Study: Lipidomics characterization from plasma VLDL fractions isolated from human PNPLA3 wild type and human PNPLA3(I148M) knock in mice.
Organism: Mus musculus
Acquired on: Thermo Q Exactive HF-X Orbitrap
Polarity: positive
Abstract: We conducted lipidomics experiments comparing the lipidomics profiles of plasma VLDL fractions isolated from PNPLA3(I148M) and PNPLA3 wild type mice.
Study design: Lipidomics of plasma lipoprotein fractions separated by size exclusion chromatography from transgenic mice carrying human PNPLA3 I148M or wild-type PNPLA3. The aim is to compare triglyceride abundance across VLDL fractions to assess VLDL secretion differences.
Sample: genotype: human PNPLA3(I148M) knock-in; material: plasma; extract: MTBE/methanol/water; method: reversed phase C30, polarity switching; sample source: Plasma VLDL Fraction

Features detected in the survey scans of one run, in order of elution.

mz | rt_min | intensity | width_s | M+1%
280.0967 | 22.07 | 2.5e5 | 15 | -
527.4353 | 22.07 | 2.4e5 | 15 | -
261.0659 | 22.07 | 2.1e5 | 13 | -
453.3256 | 22.07 | 2.1e5 | 4 | -
667.6627 | 22.07 | 2.1e5 | 12 | -
561.5721 | 22.07 | 2.1e5 | 13 | -
399.3085 | 22.07 | 1.9e5 | 13 | -
232.1546 | 22.07 | 1.8e5 | 12 | -
773.6890 | 22.09 | 1.1e6 | 16 | 49
928.8338 | 22.09 | 8.1e5 | 5 | 68
234.0973 | 22.09 | 6.6e5 | 17 | -
721.5868 | 22.09 | 6.2e5 | 15 | 56
751.5182 | 22.09 | 5.4e5 | 15 | -
240.1148 | 22.09 | 5.0e5 | 18 | -
246.1279 | 22.09 | 4.8e5 | 18 | -
202.1438 | 22.09 | 4.0e5 | 16 | -
362.1510 | 22.09 | 3.9e5 | 15 | -
359.1674 | 22.09 | 3.6e5 | 14 | -
455.3777 | 22.09 | 3.3e5 | 15 | -
415.2115 | 22.09 | 3.1e5 | 13 | -
212.1493 | 22.09 | 2.7e5 | 13 | -
309.1306 | 22.09 | 2.5e5 | 9 | -
249.1707 | 22.09 | 2.5e5 | 12 | -
452.3581 | 22.09 | 2.3e5 | 10 | -
266.1477 | 22.09 | 2.2e5 | 13 | -
241.0957 | 22.09 | 2.2e5 | 15 | -
430.3643 | 22.09 | 2.2e5 | 11 | -
214.1802 | 22.09 | 2.0e5 | 13 | -
325.1613 | 22.09 | 2.0e5 | 11 | -
446.3423 | 22.09 | 2.0e5 | 4 | -
301.1622 | 22.09 | 1.7e5 | 8 | -
747.5240 | 22.10 | 4.8e5 | 14 | -
233.0786 | 22.10 | 3.1e5 | 11 | -
746.6606 | 22.10 | 2.8e5 | 12 | -
248.1353 | 22.10 | 2.4e5 | 12 | -
262.0504 | 22.10 | 1.9e5 | 11 | -
986.8881 | 22.10 | 1.8e5 | 11 | -
709.5885 | 22.12 | 1.0e6 | 5 | 44
936.8414 | 22.12 | 9.0e5 | 7 | 83
474.3904 | 22.12 | 6.7e5 | 18 | -
